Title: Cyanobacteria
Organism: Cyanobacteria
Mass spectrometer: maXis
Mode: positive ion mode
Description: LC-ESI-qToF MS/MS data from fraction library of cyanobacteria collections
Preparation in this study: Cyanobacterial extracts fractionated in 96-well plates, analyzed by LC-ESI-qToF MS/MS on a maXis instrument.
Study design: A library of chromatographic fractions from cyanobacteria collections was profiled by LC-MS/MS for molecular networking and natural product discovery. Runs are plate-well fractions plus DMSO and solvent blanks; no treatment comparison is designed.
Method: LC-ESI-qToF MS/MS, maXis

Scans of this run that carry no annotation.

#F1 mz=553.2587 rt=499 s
<pre>
205.872=0.08
216.080=0.10
304.233=0.07
306.138=0.11
349.151=0.10
369.989=0.10
419.183=0.22
423.306=0.09
466.389=0.08
481.258=0.09
483.886=0.08
486.849=0.08
551.357=0.08
553.255=1.00
</pre>

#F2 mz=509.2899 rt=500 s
<pre>
143.055=0.09
143.102=0.07
179.106=0.07
201.059=0.07
248.061=0.07
256.267=0.08
309.225=0.07
353.246=0.07
379.209=0.08
401.259=0.07
472.312=0.07
474.297=0.08
507.327=0.14
509.287=1.00
</pre>

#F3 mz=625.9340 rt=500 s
<pre>
115.073=0.56
169.085=0.54
226.950=0.57
243.143=0.63
265.170=0.79
288.915=0.51
365.269=0.62
481.682=0.63
486.898=0.52
495.812=0.59
614.936=0.53
619.376=0.60
619.450=0.52
625.939=1.00
</pre>

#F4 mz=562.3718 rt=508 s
<pre>
177.111=0.03
220.929=0.02
226.950=0.02
388.281=0.01
439.255=0.02
540.502=0.01
551.376=0.03
551.877=0.04
555.801=0.02
559.383=0.03
559.397=0.03
559.888=0.05
560.394=0.06
562.368=1.00
</pre>

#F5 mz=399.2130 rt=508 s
<pre>
210.099=0.06
227.105=0.03
228.869=0.03
232.924=0.03
268.865=0.03
287.188=0.03
289.137=0.03
302.117=0.03
314.813=0.04
357.203=0.06
358.207=0.06
364.396=0.03
376.197=0.04
399.211=1.00
</pre>

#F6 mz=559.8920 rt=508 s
<pre>
133.092=0.60
143.088=0.50
149.133=0.55
178.125=0.63
196.177=0.52
218.919=0.53
221.142=1.00
288.919=0.91
424.884=0.50
446.890=0.53
551.374=0.58
556.349=0.60
557.360=0.76
559.890=0.79
</pre>

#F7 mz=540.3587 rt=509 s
<pre>
130.103=0.03
156.179=0.03
232.126=0.03
247.154=0.03
254.138=0.03
480.493=0.04
495.707=0.03
529.868=0.05
537.268=0.03
537.331=0.03
537.878=0.03
538.351=0.04
538.391=0.03
540.355=1.00
</pre>

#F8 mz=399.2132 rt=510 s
<pre>
115.154=0.05
164.927=0.05
165.081=0.05
195.211=0.04
217.934=0.04
275.123=0.05
347.292=0.04
357.199=0.13
359.079=0.05
388.736=0.05
391.688=0.06
396.428=0.04
399.213=1.00
</pre>

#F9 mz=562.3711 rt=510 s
<pre>
226.955=0.06
235.136=0.07
240.079=0.05
248.968=0.05
283.259=0.05
284.295=0.05
288.920=0.10
322.747=0.05
463.824=0.06
511.110=0.06
559.417=0.42
560.422=0.25
560.493=0.06
562.368=1.00
</pre>

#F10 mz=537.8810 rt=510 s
<pre>
144.073=0.30
177.112=0.52
195.136=0.32
196.082=0.29
223.123=0.28
270.296=0.28
324.136=0.28
344.752=0.29
460.799=0.31
527.379=0.30
529.365=1.00
529.873=0.49
530.385=0.35
537.874=0.63
</pre>

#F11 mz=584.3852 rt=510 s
<pre>
157.105=0.16
177.115=0.17
199.134=0.16
258.276=0.15
284.282=0.16
430.965=0.18
439.150=0.16
454.261=0.16
499.191=0.15
517.994=0.15
548.838=0.16
573.915=0.16
582.878=0.16
584.378=1.00
</pre>

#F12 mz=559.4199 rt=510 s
<pre>
148.046=0.07
208.132=0.08
221.921=0.07
225.110=0.07
253.758=0.06
288.920=0.08
301.274=0.06
317.283=0.07
494.450=0.08
514.919=0.06
555.473=0.06
556.374=0.07
556.851=0.11
559.418=1.00
</pre>

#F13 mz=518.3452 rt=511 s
<pre>
133.085=0.06
155.099=0.05
221.140=0.05
225.250=0.05
244.160=0.05
313.308=0.05
443.926=0.05
475.164=0.06
498.490=0.05
515.391=0.05
515.875=0.06
516.357=0.10
516.409=0.07
518.343=1.00
</pre>

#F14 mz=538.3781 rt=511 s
<pre>
133.083=0.54
156.099=0.39
166.090=0.41
188.104=0.58
211.131=0.49
276.149=0.50
336.924=0.54
344.254=0.39
473.231=0.41
513.137=0.40
515.366=0.39
529.366=1.00
530.597=0.37
531.377=0.41
</pre>

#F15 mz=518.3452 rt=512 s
<pre>
188.100=0.01
232.126=0.02
313.321=0.01
320.178=0.01
395.222=0.01
395.731=0.02
507.351=0.01
507.855=0.01
508.354=0.01
515.345=0.01
515.394=0.03
515.868=0.01
516.371=0.02
518.343=1.00
</pre>

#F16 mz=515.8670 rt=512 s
<pre>
188.101=0.52
210.112=1.00
289.154=0.54
291.154=0.52
305.162=0.55
322.744=0.55
342.190=0.54
344.269=0.58
362.079=0.53
388.274=0.56
504.876=0.83
513.355=0.56
514.272=0.54
515.862=0.83
</pre>

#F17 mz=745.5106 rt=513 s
<pre>
235.134=0.08
243.952=0.07
278.902=0.07
288.931=0.18
453.282=0.08
459.293=0.11
484.466=0.09
537.767=0.09
546.119=0.08
568.432=0.09
612.326=0.07
660.428=0.08
727.309=0.08
745.504=1.00
</pre>

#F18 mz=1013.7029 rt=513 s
<pre>
158.964=0.10
226.947=0.11
294.942=0.11
362.920=0.08
527.197=0.08
576.540=0.09
650.504=0.10
655.548=0.08
877.748=0.09
897.430=0.09
937.217=0.10
971.451=0.10
1011.656=0.09
1013.697=1.00
</pre>

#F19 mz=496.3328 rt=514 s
<pre>
158.965=0.08
199.145=0.07
220.941=0.07
221.136=0.08
226.954=0.13
243.290=0.08
272.118=0.09
356.895=0.07
362.916=0.08
463.361=0.09
485.350=0.08
493.850=0.13
494.565=1.00
496.328=0.60
</pre>

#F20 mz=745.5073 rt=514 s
<pre>
107.045=0.08
226.954=0.14
249.968=0.08
259.098=0.08
324.917=0.08
357.177=0.08
407.230=0.10
414.183=0.08
463.336=0.09
523.985=0.08
545.747=0.08
579.348=0.08
741.439=0.09
745.505=1.00
</pre>

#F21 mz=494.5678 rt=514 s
<pre>
133.086=0.12
138.972=0.11
177.111=0.17
222.149=0.13
226.954=0.18
232.131=0.13
239.155=0.10
349.859=0.11
353.213=0.11
356.910=0.10
373.224=0.14
474.283=0.10
479.385=0.12
494.564=1.00
</pre>

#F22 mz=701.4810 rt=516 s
<pre>
226.957=0.09
250.913=0.08
312.077=0.09
322.851=0.09
335.199=0.08
336.837=0.08
362.924=0.08
376.186=0.10
389.176=0.09
509.254=0.11
634.836=0.08
698.969=0.10
699.324=0.10
701.479=1.00
</pre>

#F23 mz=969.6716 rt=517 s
<pre>
158.972=0.07
226.951=0.06
267.120=0.06
374.264=0.06
399.196=0.08
561.442=0.07
696.840=0.06
811.838=0.06
832.832=0.08
892.758=0.08
898.785=0.07
947.604=0.06
963.337=0.07
969.669=1.00
</pre>

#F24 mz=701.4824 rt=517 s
<pre>
126.947=0.09
158.963=0.13
226.953=0.28
288.918=0.22
373.270=0.08
441.318=0.08
490.014=0.08
498.899=0.07
509.251=0.07
646.810=0.08
697.470=0.09
698.441=0.09
699.454=0.09
701.482=1.00
</pre>

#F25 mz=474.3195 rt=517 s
<pre>
161.193=0.05
188.102=0.06
199.129=0.05
219.211=0.06
232.130=0.06
250.164=0.05
344.247=0.06
366.779=0.06
456.356=0.06
471.249=0.06
471.323=0.12
471.371=0.30
472.368=0.18
474.316=1.00
</pre>

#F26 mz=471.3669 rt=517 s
<pre>
133.089=0.14
155.099=0.16
166.086=0.17
174.133=0.15
177.113=0.35
188.104=0.17
210.115=0.18
276.158=0.16
300.229=0.18
390.725=0.16
428.290=0.17
429.217=0.28
469.295=0.32
471.364=1.00
</pre>

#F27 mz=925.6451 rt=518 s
<pre>
107.963=0.05
171.066=0.05
218.917=0.05
226.953=0.08
288.922=0.06
311.048=0.06
355.241=0.05
362.928=0.05
440.178=0.06
465.370=0.05
499.211=0.05
922.015=0.21
923.015=0.15
925.645=1.00
</pre>

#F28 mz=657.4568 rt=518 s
<pre>
133.087=0.06
264.884=0.05
270.238=0.05
288.928=0.05
375.193=0.05
391.001=0.05
453.712=0.06
474.385=0.06
505.343=0.07
539.034=0.05
549.824=0.05
654.445=0.07
655.423=0.11
657.456=1.00
</pre>

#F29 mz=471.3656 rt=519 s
<pre>
142.091=0.23
166.088=0.21
188.107=0.21
210.113=0.21
232.125=0.33
260.861=0.21
270.245=0.22
320.179=0.22
351.203=0.49
396.180=0.25
452.335=0.20
463.325=0.60
463.822=0.38
471.364=1.00
</pre>

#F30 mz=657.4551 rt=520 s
<pre>
157.106=0.06
164.076=0.04
173.157=0.08
186.117=0.04
237.208=0.04
261.021=0.04
263.118=0.05
273.186=0.06
325.022=0.05
496.325=0.05
595.662=0.04
622.434=0.04
655.408=0.05
657.454=1.00
</pre>

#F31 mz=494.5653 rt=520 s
<pre>
135.050=0.10
140.926=0.10
177.073=0.10
188.104=0.11
205.078=0.10
208.058=0.10
226.949=0.13
242.292=0.11
288.922=0.19
356.934=0.12
482.830=0.11
484.252=0.13
491.289=0.10
494.564=1.00
</pre>

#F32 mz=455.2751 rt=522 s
<pre>
142.939=0.03
248.069=0.03
451.138=0.05
452.303=0.93
452.804=1.00
453.307=0.29
453.385=0.03
455.274=0.06
</pre>

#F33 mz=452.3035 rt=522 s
<pre>
142.162=0.01
156.070=0.01
167.097=0.01
205.112=0.01
210.116=0.01
232.134=0.01
276.147=0.01
300.225=0.01
329.181=0.02
337.923=0.01
441.308=0.03
450.014=0.01
450.326=0.01
452.303=1.00
</pre>

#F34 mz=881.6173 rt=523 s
<pre>
175.142=0.02
301.214=0.02
396.810=0.02
404.897=0.02
418.870=0.02
441.168=0.02
512.151=0.02
651.307=0.02
731.464=0.02
784.004=0.02
877.678=0.02
878.595=0.03
878.682=0.02
881.616=1.00
</pre>

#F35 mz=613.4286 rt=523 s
<pre>
277.125=0.04
278.906=0.04
300.912=0.04
317.227=0.04
465.210=0.05
474.796=0.04
486.268=0.06
546.869=0.04
561.268=0.05
573.158=0.04
611.062=0.04
611.365=0.06
611.894=0.04
613.425=1.00
</pre>

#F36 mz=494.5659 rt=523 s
<pre>
177.110=0.09
183.100=0.08
226.959=0.07
270.107=0.07
270.312=0.13
283.166=0.09
288.920=0.07
351.201=0.07
371.240=0.07
390.851=0.08
441.348=0.07
474.280=0.10
475.733=0.10
494.562=1.00
</pre>

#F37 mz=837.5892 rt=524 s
<pre>
151.027=0.02
226.952=0.08
301.223=0.02
493.991=0.02
565.112=0.02
702.880=0.03
765.065=0.02
833.618=0.03
834.494=0.02
834.652=0.04
834.958=0.04
835.131=0.02
835.546=0.03
837.588=1.00
</pre>

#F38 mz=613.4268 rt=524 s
<pre>
107.084=0.08
132.986=0.10
263.131=0.09
277.171=0.08
309.156=0.08
338.153=0.07
365.154=0.07
431.020=0.07
536.980=0.07
558.208=0.07
563.118=0.08
584.380=0.07
611.429=0.07
613.426=1.00
</pre>

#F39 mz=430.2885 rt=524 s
<pre>
166.088=0.08
226.950=0.17
227.049=0.10
232.131=0.07
259.865=0.08
358.251=0.08
371.219=0.08
413.305=0.08
419.298=0.07
427.295=0.16
427.335=0.18
428.224=0.07
428.302=0.16
430.288=1.00
</pre>

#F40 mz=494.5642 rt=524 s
<pre>
144.081=0.08
188.096=0.06
189.143=0.08
226.951=0.06
243.067=0.07
257.200=0.07
288.921=0.12
362.934=0.06
430.290=0.06
472.267=0.06
481.292=0.08
486.211=0.07
492.321=0.06
494.564=1.00
</pre>

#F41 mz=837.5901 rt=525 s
<pre>
226.949=0.02
283.281=0.01
439.194=0.01
498.905=0.01
707.432=0.01
773.477=0.01
828.217=0.01
833.544=0.01
833.589=0.01
833.640=0.01
834.556=0.01
834.635=0.02
835.567=0.01
837.591=1.00
</pre>

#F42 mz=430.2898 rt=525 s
<pre>
124.079=0.03
133.084=0.03
171.137=0.03
226.951=0.08
307.169=0.04
318.203=0.03
376.168=0.03
384.711=0.02
427.291=0.04
427.340=0.05
427.787=0.02
428.270=0.04
428.344=0.06
430.289=1.00
</pre>

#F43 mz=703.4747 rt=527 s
<pre>
81.921=0.05
226.947=0.06
294.971=0.04
322.759=0.06
335.216=0.12
336.220=0.06
369.089=0.04
371.160=0.04
391.246=0.14
430.913=0.08
566.890=0.07
678.420=0.04
701.480=0.40
703.473=1.00
</pre>

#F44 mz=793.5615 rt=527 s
<pre>
158.962=0.06
226.958=0.05
235.102=0.05
281.959=0.05
311.976=0.05
654.767=0.04
654.909=0.04
702.007=0.06
732.317=0.05
744.896=0.05
789.515=0.05
789.613=0.06
790.534=0.05
793.562=1.00
</pre>

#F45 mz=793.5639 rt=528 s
<pre>
301.212=0.01
356.033=0.01
356.909=0.01
371.161=0.01
621.910=0.01
657.459=0.01
691.466=0.01
695.307=0.01
789.541=0.01
789.601=0.01
790.540=0.02
790.633=0.01
791.545=0.01
793.565=1.00
</pre>

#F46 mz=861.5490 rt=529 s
<pre>
226.949=0.18
270.979=0.11
301.217=0.11
386.881=0.11
400.805=0.10
431.197=0.10
437.191=0.11
462.131=0.11
516.897=0.11
793.560=1.00
794.564=0.27
799.770=0.16
859.591=0.14
861.554=0.12
</pre>

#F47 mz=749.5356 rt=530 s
<pre>
158.960=0.04
166.068=0.04
226.948=0.07
274.726=0.05
284.935=0.04
303.161=0.05
345.857=0.04
371.226=0.04
483.260=0.04
509.311=0.04
669.757=0.06
678.483=0.04
706.381=0.04
749.539=1.00
</pre>

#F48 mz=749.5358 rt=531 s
<pre>
133.982=0.01
220.939=0.01
311.941=0.01
471.314=0.01
479.719=0.01
515.857=0.01
539.197=0.01
587.783=0.01
715.406=0.01
730.838=0.01
745.505=0.02
746.191=0.01
746.642=0.01
749.538=1.00
</pre>

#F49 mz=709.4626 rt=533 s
<pre>
121.107=0.05
132.987=0.05
158.978=0.04
226.951=0.04
228.952=0.04
270.262=0.04
507.140=0.04
642.247=0.04
667.428=0.05
705.513=0.05
706.507=0.10
706.783=0.04
707.496=0.04
709.464=1.00
</pre>

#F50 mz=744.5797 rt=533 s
<pre>
128.954=0.34
173.132=0.36
177.111=0.58
272.202=0.34
286.193=0.46
381.196=0.37
389.190=0.33
450.147=0.33
470.861=0.39
554.310=0.34
705.473=0.33
717.468=0.33
733.962=0.34
744.586=1.00
</pre>

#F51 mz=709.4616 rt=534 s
<pre>
256.117=0.02
267.089=0.02
275.132=0.02
425.932=0.02
535.388=0.02
544.293=0.02
668.420=0.02
705.507=0.31
706.412=0.02
706.517=0.30
707.232=0.02
707.407=0.02
707.519=0.11
709.465=1.00
</pre>

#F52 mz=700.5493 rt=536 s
<pre>
93.075=0.50
158.968=0.93
226.952=0.52
329.195=0.52
421.328=0.50
430.910=1.00
463.193=0.54
527.951=0.50
669.918=0.50
683.520=0.54
691.594=0.53
696.653=0.60
698.464=0.55
700.555=0.98
</pre>

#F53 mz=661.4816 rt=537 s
<pre>
135.056=0.05
226.961=0.05
255.134=0.05
259.245=0.06
352.887=0.06
431.184=0.06
447.290=0.06
449.321=0.05
564.846=0.05
627.402=0.07
627.866=0.06
658.456=0.10
659.459=0.13
661.485=1.00
</pre>

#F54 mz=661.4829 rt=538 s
<pre>
130.038=0.01
237.157=0.01
239.936=0.01
277.186=0.01
309.017=0.01
500.027=0.01
524.823=0.01
594.509=0.01
658.451=0.02
659.225=0.01
659.395=0.01
659.465=0.01
659.931=0.01
661.485=1.00
</pre>

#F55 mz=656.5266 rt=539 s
<pre>
177.112=0.39
214.157=0.28
221.134=0.26
246.884=0.24
295.156=0.23
389.257=0.23
445.377=0.26
453.879=0.26
456.218=0.24
613.050=0.28
621.469=0.28
639.494=0.46
654.443=0.28
656.529=1.00
</pre>

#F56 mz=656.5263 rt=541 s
<pre>
184.885=0.53
314.834=0.55
332.304=0.64
348.267=1.00
371.215=0.57
371.250=0.56
426.157=0.61
456.856=0.52
473.256=0.73
543.142=0.53
623.875=0.57
639.499=0.53
653.433=0.55
654.415=0.53
</pre>

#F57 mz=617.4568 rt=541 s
<pre>
306.184=0.02
306.274=0.04
310.305=0.03
327.231=0.02
449.718=0.02
485.324=0.01
570.027=0.02
593.050=0.01
597.663=0.01
602.640=0.02
610.015=0.02
614.224=0.02
614.431=0.04
617.459=1.00
</pre>

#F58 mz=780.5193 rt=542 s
<pre>
115.998=0.09
292.925=0.08
305.182=0.08
313.261=0.10
329.163=0.08
374.825=0.10
423.345=0.16
510.868=0.08
511.817=0.08
540.285=0.08
577.860=0.09
598.466=0.08
777.586=0.15
780.524=1.00
</pre>

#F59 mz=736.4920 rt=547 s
<pre>
158.959=0.07
226.945=0.11
256.217=0.08
264.938=0.07
327.231=0.07
362.917=0.08
364.078=0.07
610.812=0.08
698.494=0.07
699.968=0.07
732.543=0.08
733.536=0.08
734.413=0.08
736.495=1.00
</pre>

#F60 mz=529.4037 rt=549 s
<pre>
187.043=0.01
226.951=0.03
306.721=0.01
306.892=0.01
323.241=0.01
472.241=0.01
475.217=0.02
495.842=0.01
509.655=0.01
522.430=0.01
525.021=0.01
525.842=0.01
527.372=0.01
529.408=1.00
</pre>
